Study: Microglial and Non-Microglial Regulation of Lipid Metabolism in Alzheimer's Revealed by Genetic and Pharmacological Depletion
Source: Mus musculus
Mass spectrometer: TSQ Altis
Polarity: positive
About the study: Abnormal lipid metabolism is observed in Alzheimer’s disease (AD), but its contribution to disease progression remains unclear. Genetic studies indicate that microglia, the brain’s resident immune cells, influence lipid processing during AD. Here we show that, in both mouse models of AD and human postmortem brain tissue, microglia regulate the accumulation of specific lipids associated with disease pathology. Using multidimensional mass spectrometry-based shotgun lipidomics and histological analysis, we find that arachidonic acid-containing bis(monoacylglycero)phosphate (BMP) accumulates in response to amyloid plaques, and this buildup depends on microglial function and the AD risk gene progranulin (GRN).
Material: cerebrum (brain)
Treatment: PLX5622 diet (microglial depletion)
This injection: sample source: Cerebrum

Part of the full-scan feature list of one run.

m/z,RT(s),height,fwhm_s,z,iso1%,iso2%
936.9,333,2.2e5,6,-,-,-
662.9,333,1.9e5,3,-,-,-
942.2,333,2.4e5,13,-,-,-
656.9,333,2.1e5,14,-,-,-
975.8,334,2.4e5,12,-,-,-
956.7,334,2.3e5,6,-,-,-
991.3,334,2.1e5,28,-,-,-
607.7,334,1.6e5,3,-,-,-
615.1,335,2.4e5,7,-,-,-
986.9,335,2.4e5,9,-,-,-
960.0,335,2.4e5,9,-,-,-
650.2,335,1.8e5,11,-,-,-
607.2,336,2.5e5,35,-,-,-
965.3,336,2.4e5,33,-,-,-
959.5,336,2.4e5,47,-,-,-
891.3,336,2.4e5,5,-,-,-
628.8,336,2.1e5,6,-,-,-
962.8,337,2.5e5,15,-,-,-
858.1,337,2.5e5,8,-,-,-
877.1,337,2.3e5,6,-,-,-
609.7,337,2.3e5,20,-,-,-
633.9,337,2.2e5,10,-,-,-
952.0,337,2.2e5,6,-,-,-
981.0,337,2.1e5,14,-,-,-
604.5,337,2.4e5,10,-,-,-
986.0,338,2.4e5,7,-,-,-
961.3,338,2.4e5,16,-,-,-
636.6,338,1.9e5,10,-,-,-
880.3,339,2.5e5,8,-,-,-
662.6,339,2.4e5,10,-,-,-
657.7,339,2.3e5,6,-,-,-
946.1,339,1.9e5,6,-,-,-
919.1,340,2.5e5,16,-,-,-
705.8,340,2.4e5,4,-,-,-
893.9,340,2.1e5,9,-,-,-
610.6,340,1.6e5,21,-,-,-
982.1,341,2.5e5,21,1,94,-
983.5,341,2.3e5,59,-,-,-
976.8,341,2.2e5,25,-,-,-
640.7,341,1.7e5,11,-,-,-
972.0,341,2.5e5,8,-,-,-
922.8,341,2.4e5,10,-,-,-
867.3,341,2.3e5,10,-,-,-
627.9,341,2.2e5,9,-,-,-
918.0,341,1.8e5,6,-,-,-
638.2,341,1.8e5,17,-,-,-
625.7,341,1.5e5,6,-,-,-
962.6,342,2.4e5,81,-,-,-
649.7,342,1.9e5,5,-,-,-
927.0,343,2.4e5,30,-,-,-
905.0,343,2.4e5,28,-,-,-
920.4,343,2.3e5,24,-,-,-
615.8,343,1.7e5,12,-,-,-
936.9,344,2.4e5,14,-,-,-
919.5,344,2.4e5,29,-,-,-
958.0,344,2.3e5,13,-,-,-
988.4,344,2.1e5,26,-,-,-
655.9,344,1.4e5,10,-,-,-
621.6,345,2.3e5,8,-,-,-
640.1,345,2.1e5,10,-,-,-
641.1,345,2.1e5,6,-,-,-
608.5,345,1.9e5,26,-,-,-
650.1,345,1.5e5,5,-,-,-
933.3,345,2.3e5,16,-,-,-
998.8,345,2.3e5,48,-,-,-
980.2,345,2.3e5,4,-,-,-
990.1,346,2.5e5,24,-,-,-
995.8,346,2.5e5,14,-,-,-
978.2,346,2.4e5,32,1,84,-
989.5,347,2.3e5,41,-,-,-
945.0,347,2.2e5,15,-,-,-
642.7,347,2.1e5,7,-,-,-
956.3,348,2.5e5,17,-,-,-
961.0,348,1.8e5,5,-,-,-
941.3,349,2.4e5,11,-,-,-
961.6,349,2.4e5,13,-,-,-
635.5,349,2.4e5,39,-,-,-
972.9,349,2.3e5,12,-,-,-
614.7,349,1.7e5,10,-,-,-
635.8,350,2.3e5,14,-,-,-
864.0,351,2.4e5,7,-,-,-
881.9,352,2.1e5,6,-,-,-
619.6,352,2.0e5,22,-,-,-
988.2,352,1.7e5,7,-,-,-
949.3,353,2.1e5,11,-,-,-
603.8,353,2.5e5,8,-,-,-
957.5,353,2.4e5,18,-,-,-
611.0,353,2.3e5,13,-,-,-
956.8,353,2.3e5,10,-,-,-
929.2,353,2.2e5,13,-,-,-
612.0,353,2.0e5,22,-,-,-
863.2,353,2.0e5,6,-,-,-
644.6,353,2.0e5,22,-,-,-
967.1,353,1.9e5,25,-,-,-
967.3,354,2.1e5,18,-,-,-
947.3,355,2.4e5,4,-,-,-
986.0,355,2.2e5,14,-,-,-
636.7,355,1.3e5,10,-,-,-
916.2,356,2.5e5,9,-,-,-
937.3,356,2.3e5,8,-,-,-
965.7,357,2.5e5,22,-,-,-
961.2,357,2.0e5,4,-,-,-
979.0,358,2.3e5,14,-,-,-
691.8,358,2.2e5,8,-,-,-
925.1,359,2.4e5,5,-,-,-
964.3,359,2.4e5,27,-,-,-
995.2,360,2.4e5,55,-,-,-
975.7,361,2.5e5,21,-,-,-
971.9,361,2.5e5,10,-,-,-
652.0,361,2.4e5,12,-,-,-
627.0,361,2.3e5,10,-,-,-
626.1,361,2.3e5,34,-,-,-
666.4,361,2.2e5,37,-,-,-
953.5,362,2.5e5,30,-,-,-
950.2,362,2.4e5,47,-,-,-
992.9,362,2.0e5,9,-,-,-
626.5,362,1.8e5,10,-,-,-
640.5,362,2.4e5,12,-,-,-
927.9,362,2.4e5,32,-,-,-
986.3,364,2.5e5,12,-,-,-
636.3,364,2.4e5,13,-,-,-
608.6,364,2.0e5,11,-,-,-
977.7,365,2.4e5,10,-,-,-
643.5,365,2.2e5,54,-,-,-
963.1,365,2.1e5,8,-,-,-
958.2,365,2.1e5,8,-,-,-
658.2,366,2.2e5,15,-,-,-
984.0,366,2.3e5,30,-,-,-
618.7,366,1.3e5,6,-,-,-
966.5,367,2.3e5,39,-,-,-
939.2,367,2.2e5,10,-,-,-
640.8,367,2.2e5,11,-,-,-
974.7,368,2.4e5,42,-,-,-
994.2,368,2.4e5,38,-,-,-
991.7,368,2.2e5,38,-,-,-
620.5,369,2.5e5,22,-,-,-
612.4,369,2.2e5,67,-,-,-
662.0,369,2.1e5,7,-,-,-
658.6,370,2.4e5,25,-,-,-
987.6,370,2.4e5,22,-,-,-
610.8,370,2.1e5,14,-,-,-
602.0,370,2.3e5,6,-,-,-
967.9,370,2.2e5,9,-,-,-
949.6,371,2.5e5,18,1,92,-
965.8,371,2.5e5,38,1,76,-
634.4,371,2.4e5,92,-,-,-
923.7,371,2.1e5,4,-,-,-
620.1,371,1.9e5,15,-,-,-
996.3,372,2.5e5,24,-,-,-
963.3,372,2.5e5,78,-,-,-
611.6,372,2.4e5,8,-,-,-
664.4,372,2.4e5,39,-,-,-
867.0,372,2.2e5,9,-,-,-
686.1,372,2.1e5,7,-,-,-
964.0,372,2.0e5,5,-,-,-
904.3,372,1.9e5,3,-,-,-
974.3,373,2.4e5,10,-,-,-
959.0,373,2.1e5,7,-,-,-
608.1,373,1.9e5,47,-,-,-
874.1,373,1.4e5,8,-,-,-
879.0,374,2.5e5,6,-,-,-
976.1,374,2.3e5,22,-,-,-
896.9,374,2.4e5,9,-,-,-
953.0,374,2.3e5,8,-,-,-
607.8,374,1.8e5,10,-,-,-
703.9,374,1.6e5,5,-,-,-
909.6,375,2.3e5,11,-,-,-
650.4,375,2.1e5,22,-,-,-
626.3,375,2.1e5,12,-,-,-
607.4,376,2.5e5,54,-,-,-
932.2,376,2.4e5,13,-,-,-
947.3,376,2.4e5,22,1,94,-
981.5,376,2.3e5,38,-,-,-
944.2,377,2.5e5,40,-,-,-
949.1,377,2.4e5,30,-,-,-
666.1,377,2.1e5,16,-,-,-
720.0,377,1.9e5,4,-,-,-
961.7,378,2.4e5,37,-,-,-
918.0,378,2.3e5,7,-,-,-
946.0,378,2.3e5,6,-,-,-
967.6,378,2.5e5,194,-,-,-
893.4,378,2.5e5,18,-,-,-
626.9,378,2.1e5,5,-,-,-
985.9,378,2.0e5,6,-,-,-
876.9,378,1.9e5,7,-,-,-
613.8,378,1.8e5,6,-,-,-
660.5,379,2.4e5,51,-,-,-
963.9,379,2.2e5,8,-,-,-
913.1,379,2.1e5,5,-,-,-
968.9,380,2.5e5,31,-,-,-
926.2,380,2.5e5,13,-,-,-
713.7,380,2.2e5,4,-,-,-
606.1,380,1.9e5,4,-,-,-
973.0,380,1.9e5,7,-,-,-
983.5,381,2.5e5,17,-,-,-
608.9,381,2.4e5,8,-,-,-
977.2,381,2.4e5,25,-,-,-
967.3,381,2.2e5,6,-,-,-
935.1,381,2.1e5,10,-,-,-
953.1,381,1.9e5,15,1,82,-
975.6,382,2.4e5,14,-,-,-
662.0,382,2.3e5,8,-,-,-
958.2,382,2.2e5,11,-,-,-
664.9,382,2.1e5,55,-,-,-
885.8,382,2.4e5,4,-,-,-
993.2,382,2.3e5,8,-,-,-
656.9,382,2.1e5,13,-,-,-
645.9,382,1.9e5,6,-,-,-
964.7,383,2.2e5,9,-,-,-
612.0,383,2.2e5,17,-,-,-
918.9,383,2.2e5,26,-,-,-
959.1,384,2.4e5,10,-,-,-
931.0,385,2.5e5,14,-,-,-
965.3,385,2.2e5,15,-,-,-
983.8,385,2.1e5,6,-,-,-
706.2,386,2.5e5,10,-,-,-
916.9,386,2.4e5,8,-,-,-
938.1,386,1.9e5,7,-,-,-
895.0,386,2.5e5,18,-,-,-
638.7,386,2.4e5,10,-,-,-
998.9,386,2.3e5,24,-,-,-
656.0,386,1.8e5,3,-,-,-
627.8,387,2.5e5,16,-,-,-
931.5,387,2.2e5,14,-,-,-
987.0,387,2.1e5,6,-,-,-
606.4,387,1.9e5,16,-,-,-
956.1,388,2.4e5,10,-,-,-
873.0,388,2.3e5,5,-,-,-
607.0,388,2.2e5,13,-,-,-
703.0,389,1.9e5,6,-,-,-
992.5,390,2.5e5,35,-,-,-
998.4,390,2.5e5,18,-,-,-
620.8,390,2.0e5,6,-,-,-
609.9,390,1.7e5,9,-,-,-
935.4,390,2.5e5,25,-,-,-
646.2,390,2.2e5,7,-,-,-
626.6,390,2.1e5,7,-,-,-
712.9,390,1.7e5,8,-,-,-
967.1,391,2.3e5,6,-,-,-
649.9,391,2.1e5,19,-,-,-
610.8,391,2.1e5,8,-,-,-
997.5,392,2.3e5,21,-,-,-
929.1,392,2.2e5,12,-,-,-
975.3,392,2.2e5,5,-,-,-
958.1,392,2.1e5,8,-,-,-
715.1,392,2.0e5,6,-,-,-
614.1,393,2.0e5,5,-,-,-
994.7,394,2.2e5,13,-,-,-
665.3,394,2.0e5,22,-,-,-
941.9,394,2.5e5,17,-,-,-
984.6,395,2.3e5,10,-,-,-
932.6,396,2.5e5,23,-,-,-
626.8,396,1.7e5,8,-,-,-
625.8,397,1.8e5,18,-,-,-
902.9,398,2.5e5,6,-,-,-
921.3,398,2.1e5,26,-,-,-
907.1,398,2.4e5,7,-,-,-
954.2,399,2.5e5,9,-,-,-
933.4,399,2.4e5,35,-,-,-
951.4,399,2.4e5,19,-,-,-
643.0,399,2.3e5,33,-,-,-
706.0,400,2.5e5,6,-,-,-
934.8,400,2.5e5,21,-,-,-
980.8,400,2.4e5,16,-,-,-
668.7,400,2.3e5,6,-,-,-
905.4,400,1.6e5,5,-,-,-
966.4,401,2.2e5,19,-,-,-
964.9,401,2.1e5,9,-,-,-
608.4,401,2.1e5,30,-,-,-
619.7,401,2.0e5,28,-,-,-
886.1,402,2.4e5,6,-,-,-
955.0,402,2.4e5,29,-,-,-
959.5,402,1.9e5,9,-,-,-
606.0,402,1.9e5,26,-,-,-
611.9,402,1.9e5,7,-,-,-
650.5,402,2.2e5,18,-,-,-
671.2,402,2.1e5,10,-,-,-
926.9,402,2.0e5,4,-,-,-
875.0,403,2.4e5,10,-,-,-
968.0,403,2.1e5,8,-,-,-
931.3,404,2.4e5,7,-,-,-
978.2,404,2.4e5,6,-,-,-
666.6,404,2.0e5,10,-,-,-
635.7,404,1.9e5,5,-,-,-
970.1,406,2.5e5,157,-,-,-
664.1,406,2.4e5,22,-,-,-
922.0,406,2.3e5,15,-,-,-
961.0,406,2.0e5,17,-,-,-
714.9,406,2.0e5,9,-,-,-
951.0,406,2.4e5,9,-,-,-
677.1,406,2.4e5,5,-,-,-
972.2,406,2.2e5,18,-,-,-
984.2,406,2.0e5,14,-,-,-
917.3,407,2.5e5,13,-,-,-
907.1,407,2.4e5,7,-,-,-
677.7,407,2.3e5,7,-,-,-
992.8,407,2.1e5,9,-,-,-
644.3,407,2.1e5,42,-,-,-
975.3,407,2.0e5,10,-,-,-
908.9,408,2.4e5,9,-,-,-
980.5,408,2.3e5,25,-,-,-
966.0,408,2.0e5,18,-,-,-
883.0,409,2.5e5,6,-,-,-
678.7,409,2.5e5,28,-,-,-
994.9,409,2.4e5,19,-,-,-
607.0,409,2.4e5,6,-,-,-
904.2,409,2.3e5,6,-,-,-
981.9,409,2.1e5,23,-,-,-
649.8,409,1.9e5,5,-,-,-
626.8,409,1.9e5,5,-,-,-
987.9,410,2.5e5,165,-,-,-
616.8,410,2.4e5,21,-,-,-
931.7,410,2.3e5,17,-,-,-
906.0,410,2.5e5,136,-,-,-
935.7,410,2.4e5,17,-,-,-
620.3,410,2.4e5,12,-,-,-
983.1,410,2.4e5,18,-,-,-
664.4,410,2.2e5,24,-,-,-
953.9,410,2.1e5,11,-,-,-
626.2,410,1.9e5,26,-,-,-
997.7,411,2.2e5,140,-,-,-
672.0,412,2.3e5,140,-,-,-
901.0,412,2.2e5,6,-,-,-
994.2,412,2.1e5,17,-,-,-
935.4,412,2.0e5,10,-,-,-
987.3,412,1.5e5,8,-,-,-
658.4,413,2.4e5,33,-,-,-
625.1,413,2.4e5,13,-,-,-
995.7,413,2.3e5,149,-,-,-
938.1,413,2.3e5,16,-,-,-
951.6,414,2.3e5,17,-,-,-
962.2,414,2.1e5,139,-,-,-
665.3,414,1.8e5,7,-,-,-
656.8,414,1.8e5,8,-,-,-
626.5,414,1.6e5,131,-,-,-
968.0,414,2.3e5,134,1,79,-
959.2,414,2.3e5,146,-,-,-
614.5,414,2.2e5,158,-,-,-
628.3,414,2.2e5,14,-,-,-
643.7,414,2.0e5,14,-,-,-
928.2,415,2.3e5,129,-,-,-
952.3,415,2.3e5,6,-,-,-
666.7,415,2.2e5,10,-,-,-
958.0,415,2.1e5,10,-,-,-
964.5,415,2.1e5,139,-,-,-
992.6,416,2.5e5,160,-,-,-
962.9,416,2.4e5,19,-,-,-
967.1,416,2.1e5,4,-,-,-
606.4,416,2.0e5,142,-,-,-
607.9,416,1.7e5,135,-,-,-
642.3,417,2.4e5,65,-,-,-
936.1,417,2.4e5,14,-,-,-
661.0,417,2.2e5,6,-,-,-
610.3,417,2.2e5,174,-,-,-
948.9,417,1.9e5,136,-,-,-
937.5,418,2.5e5,136,-,-,-
939.2,418,2.5e5,9,-,-,-
982.7,418,2.4e5,190,-,-,-
605.6,418,2.4e5,11,-,-,-
986.1,418,2.4e5,139,-,-,-
956.0,418,2.3e5,139,-,-,-
903.2,418,1.9e5,125,-,-,-
671.2,418,1.3e5,4,-,-,-
940.4,418,2.5e5,12,-,-,-
997.2,418,2.2e5,19,-,-,-
714.8,418,2.0e5,134,-,-,-
644.0,418,2.0e5,6,-,-,-
970.9,419,2.5e5,149,-,-,-
923.7,419,2.4e5,128,-,-,-
985.0,419,2.3e5,145,-,-,-
686.6,420,2.5e5,144,-,-,-
924.3,420,2.5e5,140,-,-,-
960.9,420,2.4e5,130,-,-,-
917.7,420,2.3e5,136,-,-,-
611.8,420,2.2e5,147,-,-,-
981.5,420,2.0e5,131,-,-,-
628.8,420,1.8e5,134,-,-,-
703.7,541,2.5e5,142,-,-,-
604.0,541,2.4e5,127,-,-,-
977.9,541,2.4e5,137,1,91,-
636.4,541,2.2e5,161,-,-,-
644.3,541,2.1e5,150,-,-,-
983.6,543,2.5e5,135,-,-,-
400.1,543,2.4e5,9,-,-,-
640.1,543,2.3e5,150,-,-,-
959.8,544,2.5e5,144,-,-,-
643.3,544,2.4e5,133,-,-,-
577.3,544,2.4e5,16,-,-,-
448.3,544,2.3e5,39,-,-,-
947.4,544,2.3e5,12,-,-,-
534.3,544,2.1e5,27,-,-,-
985.5,545,2.3e5,129,-,-,-
991.1,545,2.2e5,139,-,-,-
996.1,545,2.0e5,8,-,-,-
987.4,545,1.9e5,131,-,-,-
458.2,545,1.9e5,17,-,-,-
727.3,547,2.5e5,10,-,-,-
690.6,547,2.4e5,9,-,-,-
999.5,547,2.4e5,156,-,-,-
497.2,547,2.1e5,13,-,-,-
